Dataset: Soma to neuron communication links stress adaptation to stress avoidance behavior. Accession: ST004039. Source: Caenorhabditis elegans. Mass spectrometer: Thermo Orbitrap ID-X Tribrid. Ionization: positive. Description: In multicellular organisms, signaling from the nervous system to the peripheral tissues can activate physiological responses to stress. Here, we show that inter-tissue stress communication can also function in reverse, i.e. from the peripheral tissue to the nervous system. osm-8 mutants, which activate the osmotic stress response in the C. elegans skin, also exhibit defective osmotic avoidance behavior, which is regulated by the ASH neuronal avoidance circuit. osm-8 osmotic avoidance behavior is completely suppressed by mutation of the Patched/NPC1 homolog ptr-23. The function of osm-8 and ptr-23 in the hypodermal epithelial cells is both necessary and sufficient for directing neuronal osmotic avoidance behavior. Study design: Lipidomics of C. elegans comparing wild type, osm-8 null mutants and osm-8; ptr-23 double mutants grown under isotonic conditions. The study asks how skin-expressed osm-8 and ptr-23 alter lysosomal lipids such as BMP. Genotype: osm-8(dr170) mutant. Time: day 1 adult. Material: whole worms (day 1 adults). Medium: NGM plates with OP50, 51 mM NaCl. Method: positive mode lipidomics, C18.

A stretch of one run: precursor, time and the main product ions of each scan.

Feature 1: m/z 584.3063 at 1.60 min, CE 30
548.6312 99%;
408.7247 89%;
359.8900 100%;
88.1123 82%;
87.0214 89%

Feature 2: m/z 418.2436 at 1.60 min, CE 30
333.7183 51%;
306.7103 47%;
224.7875 60%;
162.9399 51%;
156.8276 48%;
88.1121 100%

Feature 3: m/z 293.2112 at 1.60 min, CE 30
293.2139 100%;
279.0794 74%;
145.9222 61%;
137.3802 65%;
107.6504 67%;
90.4753 59%;
73.4790 62%;
58.5112 57%

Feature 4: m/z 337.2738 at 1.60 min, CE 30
337.2770 63%;
231.9843 54%;
139.1120 65%;
123.0815 62%;
121.1016 100%;
111.1164 62%;
109.1015 75%

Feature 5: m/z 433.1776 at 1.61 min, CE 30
140.9308 2%;
135.0806 4%;
120.0891 6%;
119.0854 100%;
88.1122 3%

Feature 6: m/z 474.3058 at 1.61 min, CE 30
468.3073 35%;
229.1445 31%;
119.0852 78%;
115.0754 86%;
103.0088 36%;
95.0609 37%;
88.1121 54%;
80.0337 32%;
59.0604 100%;
53.9959 33%;
52.0119 40%

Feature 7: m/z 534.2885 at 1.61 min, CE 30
414.7683 15%;
177.0457 13%;
119.0856 100%;
88.1131 15%

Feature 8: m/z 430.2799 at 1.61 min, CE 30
216.1240 50%;
155.0707 59%;
119.0851 30%;
88.1120 100%

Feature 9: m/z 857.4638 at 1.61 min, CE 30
857.4630 46%;
643.3422 16%;
429.2183 10%;
360.1678 15%;
319.1180 7%;
298.2024 19%;
216.1227 100%;
187.9669 8%;
184.0742 32%;
159.0655 11%;
123.1167 34%

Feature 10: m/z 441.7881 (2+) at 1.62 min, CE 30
699.4039 10%;
586.3832 12%;
585.3729 33%;
485.2836 19%;
441.7879 100%;
392.2452 12%;
391.7444 28%;
385.2733 10%;
335.2299 17%;
334.7280 57%;
291.1939 14%;
285.1850 10%;
284.6836 11%;
284.1860 20%;
234.1780 9%;
216.1228 83%;
202.1063 21%;
184.1702 16%;
159.0655 9%;
123.1166 38%;
119.0852 20%;
102.0914 34%

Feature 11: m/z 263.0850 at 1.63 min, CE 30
263.0850 100%;
222.0462 39%;
178.0563 49%;
132.1383 12%;
111.0449 11%;
104.9922 17%;
72.0369 9%

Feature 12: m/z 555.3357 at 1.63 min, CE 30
89.1154 14%;
88.1120 100%;
62.9749 9%

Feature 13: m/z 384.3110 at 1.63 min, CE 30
384.3138 91%;
126.0142 48%;
123.1169 100%;
114.8731 46%;
95.0857 48%;
94.0169 50%;
88.1118 81%;
69.0702 57%

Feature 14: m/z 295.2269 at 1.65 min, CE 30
295.2295 100%;
277.2143 71%;
190.7920 48%;
123.1170 83%;
109.1011 65%;
95.0856 56%

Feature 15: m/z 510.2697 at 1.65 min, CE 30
244.1323 74%;
187.9150 75%;
123.0805 85%;
113.0939 61%;
88.1119 100%

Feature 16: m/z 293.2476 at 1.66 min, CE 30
293.2488 72%;
221.1164 100%;
183.9224 77%;
121.1010 81%;
93.9437 82%;
81.9467 73%

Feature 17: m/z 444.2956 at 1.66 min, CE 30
395.0999 37%;
299.8631 37%;
133.9737 34%;
119.0854 39%;
102.1288 40%;
88.1120 100%

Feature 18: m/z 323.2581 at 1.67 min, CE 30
323.2599 78%;
305.2474 93%;
235.1678 69%;
212.1585 38%;
179.1434 50%;
161.1332 62%;
127.1115 57%;
123.0801 41%;
121.1008 64%;
111.0807 60%;
95.0854 60%;
83.0492 100%;
75.0922 35%

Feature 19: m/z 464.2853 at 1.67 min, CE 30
450.1775 83%;
117.1377 84%;
113.9709 79%;
108.0525 100%

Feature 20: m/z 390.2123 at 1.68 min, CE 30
184.1690 83%;
149.0228 100%;
133.8414 60%;
111.1164 82%;
102.0248 63%;
99.0807 60%;
98.0355 56%;
88.1121 81%

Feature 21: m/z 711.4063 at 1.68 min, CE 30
711.4052 100%;
629.3276 61%;
590.5784 9%;
429.2248 20%;
428.2319 9%;
346.1503 18%;
220.2162 8%;
184.0725 45%;
166.1597 9%;
123.1174 28%;
84.0811 9%;
79.0456 9%

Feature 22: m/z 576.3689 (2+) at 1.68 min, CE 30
576.3681 100%;
476.8221 43%;
476.3199 41%;
425.7757 27%;
375.7647 24%;
216.9190 18%;
202.1071 56%;
201.2754 22%;
123.1168 28%

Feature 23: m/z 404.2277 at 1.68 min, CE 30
223.9361 61%;
215.0731 52%;
88.1123 100%;
55.0801 46%

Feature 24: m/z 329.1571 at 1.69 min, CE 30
329.1563 90%;
255.1217 82%;
218.6318 79%;
113.0596 100%;
73.6343 72%;
67.7936 78%

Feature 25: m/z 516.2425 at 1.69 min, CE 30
516.2427 100%;
308.8939 8%;
133.0675 9%;
102.1278 12%;
88.1118 12%;
83.0290 7%;
72.9474 8%

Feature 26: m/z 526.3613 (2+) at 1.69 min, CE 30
869.5553 4%;
868.5528 9%;
585.3741 10%;
526.3612 100%;
485.2858 4%;
476.8183 17%;
476.3170 30%;
456.8027 3%;
456.3012 6%;
426.2730 6%;
385.2701 3%;
376.2683 16%;
375.7668 36%;
335.2289 5%;
334.7276 18%;
325.7222 8%;
302.1962 3%;
285.1826 5%;
284.6832 7%;
202.1074 7%;
184.1694 16%;
123.1167 7%

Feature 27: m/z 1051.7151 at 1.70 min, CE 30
1051.7145 100%;
951.6262 13%;
751.5224 3%;
750.5284 17%;
668.4463 13%;
467.3496 15%;
385.2698 16%;
367.2588 4%;
302.1960 5%;
285.1798 7%;
202.1067 3%;
184.1694 51%;
166.1589 6%;
116.8585 6%

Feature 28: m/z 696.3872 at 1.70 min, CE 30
230.8715 2%;
184.0731 100%;
86.0961 4%

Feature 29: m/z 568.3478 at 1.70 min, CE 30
506.7245 7%;
486.2897 11%;
232.7966 7%;
202.1089 10%;
115.9821 6%;
102.1275 100%

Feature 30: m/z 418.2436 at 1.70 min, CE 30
221.0021 40%;
203.4235 36%;
88.1120 100%;
74.0965 42%;
54.6941 36%

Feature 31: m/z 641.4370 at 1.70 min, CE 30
641.4323 28%;
588.0811 8%;
476.1945 8%;
258.1696 18%;
185.0769 15%;
184.1701 20%;
184.0732 100%;
167.9030 7%;
137.1086 8%

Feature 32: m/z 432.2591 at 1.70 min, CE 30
135.0807 11%;
129.0549 3%;
119.0853 100%;
88.1120 10%

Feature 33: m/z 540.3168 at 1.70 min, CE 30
184.0756 15%;
89.0595 22%;
76.9673 14%;
74.0963 100%

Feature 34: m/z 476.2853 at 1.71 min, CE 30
119.0845 76%;
113.0602 71%;
99.0442 88%;
88.1120 100%

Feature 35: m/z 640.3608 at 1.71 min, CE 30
282.0143 2%;
184.0732 100%;
86.0968 3%;
76.9948 2%

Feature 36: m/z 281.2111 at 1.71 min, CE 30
252.1734 18%;
243.2186 17%;
203.1771 19%;
133.0649 47%;
123.1173 18%;
123.0809 23%;
104.9921 100%

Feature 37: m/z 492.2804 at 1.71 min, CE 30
263.8455 27%;
216.1223 31%;
202.1080 62%;
184.0735 98%;
123.1170 33%;
119.0860 43%;
104.1072 57%;
102.0914 44%;
59.0603 100%

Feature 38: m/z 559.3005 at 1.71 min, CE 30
464.6566 14%;
138.4052 17%;
128.0702 100%;
72.1838 13%

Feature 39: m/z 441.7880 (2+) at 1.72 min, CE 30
586.3787 9%;
585.3745 29%;
485.2857 14%;
441.7880 100%;
392.2433 8%;
391.7434 25%;
335.2294 27%;
334.7276 86%;
291.1942 7%;
285.1841 16%;
284.6833 46%;
284.1832 12%;
264.6687 11%;
234.6794 6%;
234.1779 7%;
216.1227 66%;
202.1073 16%;
184.1691 16%;
184.1344 13%;
159.0654 7%;
123.1166 36%;
119.0854 22%

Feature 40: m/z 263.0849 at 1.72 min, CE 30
263.0854 100%;
223.9946 6%;
222.0457 28%;
219.0952 9%;
198.2155 7%;
197.0705 7%;
178.0561 47%;
132.1386 12%;
104.9922 26%

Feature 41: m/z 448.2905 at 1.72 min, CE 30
216.3350 20%;
161.8415 19%;
124.2835 19%;
109.5579 18%;
99.0440 33%;
88.1120 100%;
66.4417 22%;
52.3072 24%

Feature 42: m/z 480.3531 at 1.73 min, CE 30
184.0733 46%;
156.1551 10%;
120.0885 11%;
119.0853 100%

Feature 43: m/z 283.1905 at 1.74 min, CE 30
137.1322 71%;
135.1165 56%;
123.0804 100%;
104.9922 80%;
102.9915 45%;
78.9212 62%;
64.8829 48%

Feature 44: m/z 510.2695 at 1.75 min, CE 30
300.3479 80%;
253.8884 88%;
193.8833 94%;
146.8856 90%;
93.8825 85%;
88.1122 100%;
59.0603 92%

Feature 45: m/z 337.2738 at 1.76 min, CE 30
337.2772 100%;
205.8353 75%;
123.0807 91%;
111.0811 71%;
71.0471 75%

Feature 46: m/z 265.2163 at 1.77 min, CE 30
265.2176 100%;
232.0322 27%;
165.1274 94%;
159.1159 29%;
151.1123 43%;
123.1155 43%;
121.1007 49%

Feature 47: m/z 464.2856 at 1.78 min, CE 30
119.0853 85%;
99.0437 100%;
88.1120 95%;
63.0679 69%;
62.9888 68%;
59.9380 68%

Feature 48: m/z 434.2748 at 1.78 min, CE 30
379.1483 3%;
301.7976 3%;
259.3061 2%;
217.1607 3%;
124.0149 3%;
120.0887 32%;
119.0854 100%;
97.0651 3%;
88.1115 4%

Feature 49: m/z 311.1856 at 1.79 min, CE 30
293.2499 78%;
137.1321 80%;
111.1170 84%;
109.1012 100%;
72.9668 61%;
69.0699 77%

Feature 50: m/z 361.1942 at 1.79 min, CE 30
361.1923 100%;
237.5371 12%;
205.0799 45%;
165.0487 35%

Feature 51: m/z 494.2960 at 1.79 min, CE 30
340.2491 95%;
262.9763 82%;
84.0812 75%;
59.0605 100%

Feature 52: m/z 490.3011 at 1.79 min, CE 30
289.3590 34%;
193.1394 61%;
155.8112 28%;
88.1117 55%;
59.0603 100%

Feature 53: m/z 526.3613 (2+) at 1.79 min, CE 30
869.5586 3%;
868.5554 6%;
586.3805 3%;
585.3751 7%;
526.3619 100%;
485.2856 3%;
477.3231 4%;
476.8188 20%;
476.3170 28%;
456.8043 3%;
456.3007 4%;
426.2704 5%;
406.2604 3%;
376.2668 13%;
375.7675 34%;
335.2299 7%;
334.7274 19%;
325.7256 8%;
284.6819 8%;
202.1074 7%;
184.1691 16%;
123.1165 5%

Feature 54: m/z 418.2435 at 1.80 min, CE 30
236.2722 48%;
203.0299 59%;
159.1587 46%;
138.0305 52%;
99.0436 49%;
97.0645 81%;
88.1117 100%;
69.0740 58%

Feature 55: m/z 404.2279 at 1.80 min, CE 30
292.0555 35%;
148.0460 32%;
148.0136 32%;
120.9051 41%;
115.0760 36%;
103.0680 32%;
99.0437 47%;
88.1119 100%

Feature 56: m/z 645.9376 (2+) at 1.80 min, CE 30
1107.7067 17%;
868.5538 20%;
645.9380 100%;
476.3198 17%;
457.1289 11%;
402.2084 10%;
375.7677 18%;
341.2437 17%;
202.1081 12%;
184.0736 28%;
179.7520 9%;
140.1437 12%;
137.5993 11%;
134.1638 11%

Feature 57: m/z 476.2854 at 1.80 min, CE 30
397.3392 44%;
171.0181 57%;
119.0854 100%;
99.0450 53%;
90.9754 57%

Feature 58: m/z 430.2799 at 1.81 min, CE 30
335.0337 48%;
216.1233 68%;
133.0654 45%;
102.0914 58%;
88.1119 100%;
56.0007 48%

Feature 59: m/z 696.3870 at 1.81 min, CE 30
696.3898 3%;
185.0769 2%;
184.0733 100%;
184.0520 3%;
104.1065 2%;
86.0963 4%

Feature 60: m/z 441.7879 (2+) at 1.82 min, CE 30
628.4153 8%;
586.3760 7%;
585.3734 26%;
485.2852 12%;
441.7879 100%;
392.2452 11%;
391.7436 27%;
371.7273 5%;
335.2291 27%;
334.7277 87%;
291.1945 9%;
285.1846 17%;
284.6831 49%;
284.1870 7%;
264.6674 9%;
250.1550 5%;
234.1775 15%;
216.1228 57%;
202.1069 15%;
184.1682 9%;
184.1334 14%;
123.1165 31%
